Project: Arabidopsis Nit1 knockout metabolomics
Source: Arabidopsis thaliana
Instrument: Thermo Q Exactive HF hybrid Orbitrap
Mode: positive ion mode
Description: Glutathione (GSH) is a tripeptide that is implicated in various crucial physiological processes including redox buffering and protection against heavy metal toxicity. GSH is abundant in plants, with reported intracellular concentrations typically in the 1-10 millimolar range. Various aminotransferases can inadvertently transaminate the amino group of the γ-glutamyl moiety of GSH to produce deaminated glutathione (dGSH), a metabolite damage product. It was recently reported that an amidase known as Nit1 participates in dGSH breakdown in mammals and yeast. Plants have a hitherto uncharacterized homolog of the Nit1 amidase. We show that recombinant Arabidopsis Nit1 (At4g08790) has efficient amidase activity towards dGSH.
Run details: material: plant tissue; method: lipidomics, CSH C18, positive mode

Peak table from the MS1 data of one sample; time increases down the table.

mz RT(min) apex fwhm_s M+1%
924.2914 6.87 4.5e5 3 57
784.6613 6.87 4.4e5 4 52
916.6027 6.87 4.1e5 5 51
191.1070 6.87 4.1e5 4 -
922.2921 6.87 4.0e5 4 86
976.7375 6.88 4.0e5 4 73
664.6251 6.89 2.4e6 4 50
686.6074 6.89 1.4e6 3 45
242.1209 6.89 6.3e5 62 -
638.6087 6.89 1.3e6 4 47
660.5914 6.89 7.3e5 4 50
848.5813 6.89 3.8e5 5 50
163.1331 6.91 1.8e6 56 -
424.7942 6.92 6.1e5 6 65
857.6282 6.93 2.0e6 3 49
852.6738 6.93 1.8e6 4 50
682.6360 6.93 7.3e5 3 55
704.6176 6.93 5.5e5 3 57
850.6758 6.94 1.2e6 4 45
828.6939 6.94 1.2e6 3 53
812.6178 6.94 3.8e5 3 39
891.5403 6.94 6.3e5 4 59
911.5583 6.94 4.4e5 4 -
216.9231 6.95 3.8e5 12 -
901.5489 6.96 2.1e6 4 51
909.5522 6.96 2.1e6 4 57
412.2882 6.96 5.6e5 4 -
317.1154 6.96 4.7e5 26 -
923.5304 6.96 4.4e5 4 90
822.5659 6.96 4.3e5 9 57
903.5640 6.97 3.7e6 3 60
659.5027 6.97 5.2e5 5 47
226.9516 6.97 5.1e5 12 -
214.1021 6.98 1.3e6 31 -
666.6054 6.99 1.0e6 4 44
171.1494 7.01 4.9e5 62 -
870.6002 7.02 1.0e6 4 -
648.5367 7.02 7.6e5 4 50
664.5881 7.02 5.6e5 4 48
669.5445 7.02 4.5e5 4 47
212.0747 7.02 3.6e5 34 -
233.1126 7.02 6.8e5 20 -
214.1450 7.02 3.9e5 7 -
214.1091 7.02 3.8e5 14 -
259.1478 7.02 3.7e5 7 -
848.6158 7.03 3.3e6 4 62
906.7015 7.03 7.1e5 4 50
693.5653 7.03 4.5e5 3 38
884.7194 7.03 4.4e5 4 47
163.1331 7.04 1.9e6 15 -
214.0743 7.04 6.3e5 41 -
494.5304 7.04 5.2e5 4 38
909.5529 7.05 1.4e6 4 58
206.0896 7.05 1.1e6 61 -
279.1776 7.05 3.5e5 17 -
868.6808 7.06 1.4e6 3 60
806.5349 7.06 5.2e5 5 49
1057.7334 7.06 3.6e5 3 91
822.6001 7.07 4.2e6 4 49
844.5820 7.07 1.5e6 4 51
1049.7123 7.07 3.6e5 3 64
880.6862 7.08 3.1e6 3 55
917.5807 7.08 2.6e6 3 52
858.7047 7.08 1.7e6 3 57
281.1654 7.08 8.0e5 61 -
191.0707 7.08 7.7e5 4 -
769.4875 7.08 5.9e5 6 -
393.2912 7.08 4.1e5 19 -
371.2411 7.08 4.0e5 10 -
939.5617 7.08 3.9e5 3 60
426.3040 7.08 3.7e5 3 42
1024.7598 7.10 1.3e6 3 63
790.6194 7.10 4.7e5 5 -
798.6410 7.10 3.4e6 6 62
575.5047 7.10 4.1e5 3 45
803.5973 7.11 2.6e6 6 62
785.6647 7.11 8.5e5 4 36
1029.7152 7.11 7.5e5 3 54
826.6723 7.11 6.3e5 6 69
746.6097 7.11 4.8e5 4 -
411.7865 7.11 4.0e5 4 60
214.0804 7.12 1.4e6 29 -
214.0709 7.12 3.5e5 21 -
200.0740 7.15 7.0e5 59 -
216.9231 7.15 4.2e5 7 -
413.2668 7.15 2.3e6 26 24
325.2209 7.15 9.4e5 45 -
367.2679 7.15 5.2e5 44 -
437.3464 7.15 5.1e5 28 -
800.6512 7.15 5.0e5 4 -
663.4546 7.15 4.9e5 4 49
665.5306 7.15 3.7e5 3 39
747.6814 7.15 3.7e5 4 49
917.5803 7.16 1.7e6 4 66
226.9516 7.16 6.0e5 7 -
845.6279 7.17 2.1e6 4 58
470.4364 7.19 1.8e6 4 37
688.6226 7.19 6.1e5 3 50
818.2268 7.19 5.4e5 4 60
730.6335 7.19 4.5e5 2 -
479.3935 7.19 4.2e5 5 -
383.3679 7.19 3.9e5 3 -
426.3040 7.19 3.5e5 3 -
840.6729 7.20 3.3e6 3 59
1056.2775 7.20 4.7e5 3 90
810.6772 7.21 1.9e6 3 65
448.8412 7.21 8.1e5 2 55
704.6176 7.21 7.7e5 3 53
214.1056 7.21 5.6e5 10 -
597.4672 7.21 4.3e5 2 60
666.6403 7.21 2.0e6 4 45
852.6490 7.21 1.4e6 3 68
708.6513 7.21 1.4e6 4 42
764.6362 7.21 5.5e5 3 -
529.4046 7.21 5.3e5 3 -
678.6411 7.21 5.0e5 2 -
951.5156 7.21 3.9e5 2 -
809.6559 7.21 3.6e5 3 -
765.6171 7.22 2.2e6 3 69
425.8019 7.22 9.5e5 3 -
640.6239 7.22 7.0e5 3 53
593.2769 7.23 8.7e5 7 53
909.5277 7.23 8.7e5 8 74
872.1180 7.23 7.0e5 3 193
856.5503 7.24 1.4e6 7 82
904.9473 7.24 1.2e6 6 -
812.5599 7.24 9.1e5 6 -
870.5658 7.25 1.5e6 5 -
304.2100 7.25 1.1e6 5 -
841.9118 7.25 8.3e5 6 -
218.6422 7.25 4.2e5 5 -
871.0868 7.26 9.6e5 5 -
903.8943 7.26 1.4e6 4 -
840.9579 7.26 1.3e6 4 -
873.0430 7.26 8.9e5 5 -
879.7036 7.27 1.2e6 3 -
813.5634 7.27 6.8e5 5 -
978.7530 7.29 8.3e5 3 -
828.6912 7.30 1.5e6 3 60
704.6170 7.30 6.6e5 3 -
425.8018 7.30 6.0e5 7 -
910.5306 7.31 6.6e5 3 -
951.5144 7.31 5.3e5 2 -
214.1006 7.31 9.7e5 8 -
426.3035 7.31 5.9e5 2 -
131.1625 7.32 2.0e6 8 -
840.6470 7.32 1.5e6 3 49
226.9515 7.34 4.6e5 4 -
920.7173 7.34 9.6e5 4 51
414.2703 7.34 5.4e5 4 -
214.1478 7.34 4.0e5 4 -
216.9231 7.34 3.5e5 3 -
898.7351 7.35 1.4e6 7 70
214.1021 7.35 1.2e6 6 -
799.6444 7.35 3.7e5 6 23
214.0804 7.36 1.9e6 7 -
214.1056 7.36 5.2e5 6 -
721.5965 7.36 1.0e6 3 50
229.1225 7.36 6.1e5 4 -
716.6411 7.36 5.9e5 3 35
901.5471 7.37 1.2e6 4 85
917.5799 7.37 5.9e5 4 65
952.6599 7.37 4.0e5 3 -
809.6561 7.37 3.6e5 5 -
814.6327 7.38 1.5e6 4 35
595.6511 7.38 5.7e5 3 40
395.3676 7.38 5.1e5 3 -
623.2513 7.38 4.5e5 4 38
962.6875 7.38 3.6e5 3 75
810.6776 7.39 1.9e6 5 66
409.3833 7.39 9.3e5 3 34
608.5413 7.39 3.6e5 3 -
859.6436 7.39 3.6e6 3 69
765.6177 7.39 1.9e6 3 63
694.6145 7.40 6.8e5 3 65
996.3114 7.40 3.6e5 3 90
817.2186 7.41 5.1e5 4 70
397.3833 7.41 2.7e6 4 31
814.6724 7.41 2.3e6 3 50
208.0567 7.41 1.6e6 3 -
859.2525 7.41 1.5e6 4 67
208.3068 7.41 1.3e6 3 43
208.5563 7.41 1.1e6 3 -
208.0629 7.41 9.6e5 3 -
833.1496 7.41 8.9e5 2 -
209.0811 7.41 8.7e5 5 -
208.3130 7.41 7.9e5 3 35
883.2516 7.41 7.5e5 2 86
208.5625 7.41 6.9e5 3 -
870.5664 7.41 5.2e5 2 -
894.0277 7.41 5.1e5 5 88
217.8965 7.42 2.9e6 4 -
808.5495 7.42 1.1e6 5 67
909.5291 7.42 8.7e5 6 61
191.0706 7.42 5.5e5 7 -
218.1403 7.43 2.9e6 4 -
313.2739 7.43 1.4e6 4 17
643.6077 7.43 6.2e5 4 -
218.1471 7.43 1.8e6 4 -
593.2766 7.43 6.7e5 4 -
871.1077 7.43 5.7e5 3 147
630.5979 7.43 5.5e5 3 -
341.3055 7.44 1.1e6 4 -
219.0478 7.44 7.6e5 59 -
903.8678 7.44 5.7e5 4 -
840.9805 7.44 5.5e5 4 -
597.5459 7.45 1.4e6 4 49
642.6047 7.45 1.2e6 5 -
613.5718 7.45 1.1e6 4 -
159.0305 7.45 8.8e5 38 -
635.5015 7.45 6.6e5 3 -
856.5494 7.45 5.1e5 2 -
764.6353 7.45 4.6e5 3 -
878.6945 7.45 4.2e5 2 -
785.6620 7.46 1.3e6 6 43
717.6450 7.47 1.0e6 5 37
1000.7581 7.47 1.0e6 4 59
573.4886 7.47 8.0e5 3 45
682.6075 7.47 7.0e5 2 -
681.6042 7.47 6.6e5 4 -
214.9535 7.47 3.8e5 2 -
214.0699 7.47 4.1e5 6 -
951.5157 7.47 3.7e5 4 -
721.5966 7.49 3.3e6 4 44
716.6409 7.49 2.0e6 5 -
1026.7754 7.49 1.6e6 3 53
870.6962 7.49 1.5e6 4 -
575.5045 7.49 8.6e5 3 46
640.5883 7.50 8.8e5 5 51
789.6121 7.50 8.1e5 4 35
811.6810 7.50 7.8e5 4 42
1031.7301 7.50 6.2e5 4 51
214.0743 7.50 6.5e5 28 -
645.5439 7.50 6.3e5 7 54
519.4779 7.51 1.5e6 4 36
828.6486 7.52 4.2e5 4 43
647.4598 7.52 1.7e6 4 46
692.6567 7.52 1.1e6 3 46
714.6391 7.52 6.3e5 4 48
595.4729 7.52 4.6e5 3 38
620.5773 7.53 1.8e6 3 46
802.6331 7.53 4.2e5 4 52
666.6406 7.56 4.4e6 4 51
688.6228 7.56 3.5e6 4 49
680.5991 7.56 1.2e6 4 -
323.1971 7.56 4.1e5 28 -
685.5541 7.56 3.5e5 3 42
744.5940 7.58 1.5e6 3 53
780.6302 7.58 1.8e6 7 -
878.7070 7.58 1.3e6 3 45
785.5863 7.58 1.1e6 5 -
749.5490 7.58 7.8e5 3 70
226.9516 7.58 7.4e5 10 -
856.7249 7.58 6.3e5 4 62
727.5675 7.58 6.0e5 3 61
722.6003 7.58 5.0e5 7 -
684.6518 7.58 4.8e5 4 52
706.6339 7.58 4.0e5 4 57
216.9231 7.59 5.0e5 10 -
214.1020 7.60 1.4e6 14 -
214.1456 7.60 4.1e5 5 -
786.5891 7.61 5.8e5 5 -
317.1153 7.63 4.7e5 12 -
842.6884 7.64 3.1e6 4 60
854.6643 7.64 2.4e6 4 59
131.1626 7.64 2.0e6 8 -
436.3425 7.64 1.2e6 37 -
781.6337 7.64 1.1e6 7 -
876.6467 7.64 1.0e6 3 53
671.5600 7.64 7.1e5 3 43
675.5701 7.64 6.1e5 2 47
908.7356 7.64 5.9e5 2 64
898.6286 7.64 5.2e5 3 -
383.3679 7.64 4.7e5 4 -
666.6040 7.64 4.5e5 4 55
822.6239 7.64 4.1e5 4 56
587.5045 7.64 3.8e5 5 57
763.6030 7.64 3.8e5 6 55
698.6457 7.64 3.7e5 3 53
425.3784 7.65 6.2e5 5 -
670.6145 7.65 5.5e5 5 -
653.5882 7.65 4.4e5 3 49
635.5766 7.65 4.3e5 4 -
830.6554 7.68 4.0e6 4 -
899.6051 7.68 8.9e5 4 61
716.6408 7.68 6.1e5 4 56
558.5255 7.68 5.6e5 4 47
773.6216 7.70 2.9e6 4 54
772.2749 7.70 2.5e6 3 69
908.7173 7.70 2.3e6 3 61
236.1679 7.70 1.9e6 20 11
872.6147 7.70 1.9e6 4 53
886.7359 7.70 1.4e6 3 50
751.6393 7.70 1.4e6 3 57
522.5617 7.70 1.3e6 3 37
209.0811 7.70 1.3e6 4 7
325.2209 7.70 9.8e5 37 9
191.0706 7.70 9.5e5 4 16
831.6582 7.70 9.3e5 4 -
789.5943 7.70 8.4e5 4 45
769.4879 7.70 7.2e5 6 39
1130.2976 7.70 6.5e5 3 108
663.4550 7.70 5.5e5 6 33
151.0756 7.70 5.3e5 3 -
407.3678 7.70 5.2e5 5 -
167.0341 7.70 5.2e5 8 -
532.4402 7.70 5.2e5 6 33
750.6305 7.70 5.1e5 4 -
783.6492 7.70 5.1e5 5 -
279.1415 7.70 4.9e5 82 -
338.3422 7.70 4.6e5 7 -
393.2913 7.70 4.6e5 10 -
479.3935 7.70 4.3e5 8 -
766.6519 7.70 4.0e5 3 35
934.7338 7.70 4.0e5 5 -
930.5714 7.70 3.8e5 5 42
371.2409 7.70 3.8e5 25 -
279.1452 7.70 3.7e5 20 -
546.5255 7.71 6.9e5 2 39
892.2450 7.71 1.2e6 4 91
882.5303 7.71 4.5e5 4 -
409.3835 7.72 2.0e6 4 31
613.5717 7.72 1.4e6 4 -
214.1015 7.73 1.3e6 3 -
448.8410 7.73 5.2e5 4 16
653.5643 7.74 1.5e6 4 50
630.5985 7.74 8.0e5 4 48
614.5750 7.74 7.4e5 4 25
633.5441 7.75 2.0e6 3 44
628.5887 7.75 6.7e5 4 46
593.5511 7.75 4.8e5 3 49
646.5931 7.78 5.1e5 4 55
784.5498 7.79 1.1e6 6 39
789.6164 7.79 7.7e5 4 64
722.6460 7.79 6.1e5 3 41
141.0006 7.81 4.4e6 81 -
214.1014 7.81 1.1e6 3 -
216.9231 7.81 4.7e5 8 -
835.6436 7.81 2.7e6 5 61
830.6884 7.82 1.7e6 5 57
160.0230 7.82 6.4e5 14 -
214.1057 7.83 5.7e5 11 -
214.0708 7.83 4.0e5 16 -
214.1480 7.83 3.9e5 10 -
395.3676 7.84 5.8e5 6 35
787.6009 7.86 1.1e6 4 58
668.6563 7.86 4.2e6 4 45
782.6458 7.86 3.5e6 4 61
397.3835 7.86 2.8e6 4 33
690.6388 7.86 1.2e6 4 45
575.5044 7.86 8.2e5 3 41
810.6771 7.86 3.6e5 5 54
710.6666 7.87 2.0e6 5 48
1002.7749 7.87 1.3e6 3 62
854.6649 7.87 1.1e6 3 59
747.6083 7.87 1.0e6 6 58
765.6185 7.87 9.8e5 3 56
1007.7299 7.87 5.0e5 4 69
884.7351 7.87 4.7e5 4 50
536.4386 7.87 4.2e5 4 48
680.6568 7.88 7.0e5 3 51
1032.8414 7.88 6.0e5 8 -
214.1091 7.88 4.4e5 4 -
595.4731 7.89 1.1e6 3 50
597.4888 7.89 1.1e6 4 40
846.6969 7.89 3.6e5 3 53
813.5700 7.89 3.6e5 4 -
732.6481 7.92 8.9e5 6 73
135.0839 7.92 4.4e5 4 -
437.3462 7.92 4.2e5 26 -
226.8110 7.92 4.0e6 3 -
957.2728 7.92 3.8e6 3 96
227.0606 7.92 3.6e6 3 26
907.3450 7.92 3.5e6 3 79
907.3664 7.92 3.5e6 3 89
934.2710 7.92 3.4e6 3 85
933.2722 7.92 3.3e6 3 -
226.5683 7.92 3.0e6 3 -
226.8183 7.92 2.6e6 3 -
227.0678 7.92 2.3e6 3 23
227.3104 7.92 2.1e6 3 -
907.1550 7.92 1.9e6 4 89
784.6610 7.92 1.7e6 3 40
209.0811 7.92 1.6e6 2 -
891.2397 7.92 1.4e6 4 -
227.3176 7.92 1.3e6 3 -
892.2404 7.92 1.3e6 3 83
191.0705 7.92 1.2e6 2 -
789.6172 7.92 9.6e5 3 75
749.6245 7.92 9.1e5 4 70
977.3395 7.92 8.5e5 3 81
304.2138 7.92 6.0e5 3 -
494.5303 7.92 5.2e5 3 -
268.9785 7.92 4.7e5 3 -
1037.7920 7.92 4.1e5 4 -
764.0015 7.92 4.1e5 3 -
915.2572 7.92 3.5e5 4 -
214.1018 7.93 1.3e6 4 -
976.3376 7.93 8.6e5 3 -
285.0100 7.93 5.1e5 3 -
